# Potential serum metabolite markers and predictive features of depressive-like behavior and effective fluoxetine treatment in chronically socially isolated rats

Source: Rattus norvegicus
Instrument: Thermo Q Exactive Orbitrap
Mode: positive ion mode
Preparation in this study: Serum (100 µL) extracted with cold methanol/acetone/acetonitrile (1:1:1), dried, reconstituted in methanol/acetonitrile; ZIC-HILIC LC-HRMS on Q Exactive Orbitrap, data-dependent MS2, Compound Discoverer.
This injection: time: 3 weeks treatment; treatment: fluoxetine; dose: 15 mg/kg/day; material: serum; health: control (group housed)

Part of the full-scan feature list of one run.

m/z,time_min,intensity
142.0773,2.09,1.7e5
149.0145,2.09,1.1e5
143.0725,2.09,9.1e4
142.0648,2.09,8.8e4
89.0376,2.09,8.5e4
542.8228,2.09,7.9e4
138.0095,2.09,7.8e4
236.0830,2.09,7.2e4
184.0332,2.09,6.9e4
194.0963,2.09,5.9e4
180.0385,2.09,5.8e4
224.0981,2.14,7.4e5
168.0803,2.14,3.3e5
136.0615,2.14,2.8e5
172.0878,2.14,2.7e5
166.0342,2.14,2.5e5
152.0258,2.14,2.4e5
224.1075,2.14,2.2e5
83.0567,2.14,2.2e5
219.1735,2.14,2.1e5
166.0336,2.14,2.1e5
224.0542,2.14,2.0e5
390.1486,2.14,1.6e5
179.0535,2.14,1.6e5
144.0565,2.14,1.6e5
179.0254,2.14,1.3e5
171.0799,2.14,1.3e5
285.0968,2.14,1.3e5
77.0376,2.14,1.2e5
679.1613,2.14,1.1e5
154.0228,2.14,8.5e4
246.0649,2.14,8.5e4
91.9499,2.14,8.2e4
102.0451,2.14,7.0e4
116.0072,2.14,6.9e4
103.0413,2.14,4.6e4
75.0219,2.14,3.7e4
83.0575,2.20,6.3e5
207.0672,2.20,5.9e5
447.1584,2.20,4.9e5
224.1013,2.20,2.9e5
224.1046,2.20,2.5e5
178.0413,2.20,2.3e5
83.0559,2.20,1.5e5
430.1247,2.20,1.1e5
98.9993,2.20,7.2e4
144.0885,2.20,6.0e4
156.0804,2.20,5.0e4
534.1445,2.25,3.2e5
82.0479,2.25,3.0e5
85.0669,2.25,9.0e4
88.1118,2.25,8.1e4
116.1067,2.25,7.1e4
224.1258,2.25,5.7e4
564.3575,2.31,4.0e5
670.2460,2.31,3.7e5
672.2435,2.31,2.3e5
239.1476,2.31,8.1e4
83.0807,2.31,5.5e4
168.1016,2.31,3.8e4
134.0809,2.36,4.3e5
160.0965,2.36,3.5e5
209.0915,2.36,8.7e4
145.0968,2.36,8.1e4
220.0883,2.36,5.9e4
506.3158,2.36,5.5e4
63.5224,2.36,2.1e4
231.1333,2.42,5.0e5
440.1936,2.42,3.2e5
454.2089,2.42,2.6e5
206.1019,2.42,1.5e5
125.0707,2.42,9.5e4
876.5551,2.42,4.0e4
151.0751,2.42,2.6e4
137.0706,2.42,2.3e4
255.0908,2.42,2.2e4
217.1178,2.47,8.8e5
146.0809,2.47,7.9e5
110.0598,2.47,6.0e5
261.1437,2.47,4.6e5
190.0165,2.47,4.3e5
90.0548,2.47,3.9e5
198.0757,2.47,2.5e5
484.2195,2.47,1.2e5
112.0755,2.47,9.0e4
223.1438,2.47,8.5e4
157.0969,2.47,8.0e4
439.2766,2.47,7.5e4
175.1074,2.47,7.0e4
117.0737,2.47,6.7e4
172.0964,2.47,6.1e4
241.1537,2.47,5.4e4
169.0968,2.47,5.0e4
147.0914,2.47,4.3e4
196.0966,2.47,2.3e4
88.0391,2.53,4.9e5
86.0962,2.53,3.5e5
281.1487,2.53,3.0e5
167.0733,2.53,2.2e5
162.0758,2.53,1.3e5
96.0442,2.53,1.2e5
202.1069,2.53,8.9e4
199.1073,2.53,8.1e4
105.1101,2.53,7.0e4
166.0859,2.53,5.9e4
126.0547,2.53,4.9e4
151.0962,2.53,4.6e4
236.0583,2.53,4.6e4
81.0422,2.53,3.7e4
100.1118,2.53,3.6e4
128.1067,2.53,3.5e4
184.0965,2.53,2.8e4
887.5598,2.53,2.8e4
155.1175,2.53,2.4e4
86.0598,2.58,1.0e6
307.0737,2.58,2.7e5
140.0703,2.58,1.9e5
608.3835,2.58,1.8e5
161.0917,2.58,1.7e5
264.1433,2.58,1.6e5
245.1125,2.58,8.6e4
226.1065,2.58,8.5e4
126.0660,2.58,6.6e4
144.1016,2.58,3.9e4
138.0911,2.58,3.5e4
220.0812,2.58,3.2e4
168.0765,2.64,1.9e5
113.0343,2.64,1.4e5
340.1569,2.64,1.1e5
267.0967,2.64,1.0e5
183.0762,2.64,9.7e4
626.4607,2.64,8.8e4
242.0749,2.64,8.0e4
627.5328,2.64,6.8e4
85.0395,2.64,5.3e4
141.1132,2.64,4.0e4
234.0789,2.64,3.7e4
241.0814,2.64,3.4e4
304.1568,2.64,3.2e4
260.1486,2.64,2.7e4
189.0801,2.64,2.4e4
599.5010,2.64,2.2e4
550.3415,2.64,2.2e4
205.0602,2.64,2.1e4
131.0812,2.64,2.0e4
144.0652,2.69,5.6e5
132.0475,2.69,5.1e5
373.1335,2.69,4.6e5
108.0475,2.69,4.0e5
90.0370,2.69,3.7e5
206.1018,2.69,2.3e5
172.0398,2.69,2.2e5
210.1483,2.69,1.9e5
258.0787,2.69,1.7e5
375.1302,2.69,1.6e5
601.2639,2.69,1.3e5
244.1172,2.69,1.1e5
405.3711,2.69,9.5e4
429.3714,2.69,9.0e4
188.0913,2.69,8.4e4
278.1224,2.69,7.8e4
194.1172,2.69,6.7e4
120.0806,2.69,5.5e4
212.1487,2.69,4.7e4
204.1226,2.69,4.7e4
243.1331,2.69,3.7e4
267.1709,2.69,3.3e4
97.0394,2.69,3.3e4
200.0913,2.69,2.9e4
216.1223,2.69,2.6e4
133.0757,2.69,2.4e4
175.0862,2.69,2.2e4
233.0913,2.69,2.0e4
147.0761,2.75,1.1e6
402.1301,2.75,8.7e5
127.0387,2.75,7.4e5
129.0656,2.75,5.1e5
255.1332,2.75,4.6e5
289.0909,2.75,3.9e5
598.4296,2.75,2.6e5
181.0967,2.75,1.8e5
344.1804,2.75,7.8e4
152.0702,2.75,6.9e4
313.1383,2.75,5.6e4
227.1020,2.75,4.1e4
182.0808,2.75,3.9e4
180.1015,2.75,3.5e4
294.2268,2.75,2.3e4
217.0967,2.75,2.2e4
144.9818,2.80,1.2e6
163.0499,2.80,9.4e5
132.1016,2.80,6.4e5
140.0339,2.80,5.3e5
251.0842,2.80,5.1e5
342.3355,2.80,4.5e5
245.0946,2.80,3.1e5
366.3355,2.80,2.3e5
147.0550,2.80,2.3e5
370.3667,2.80,2.2e5
124.0755,2.80,2.0e5
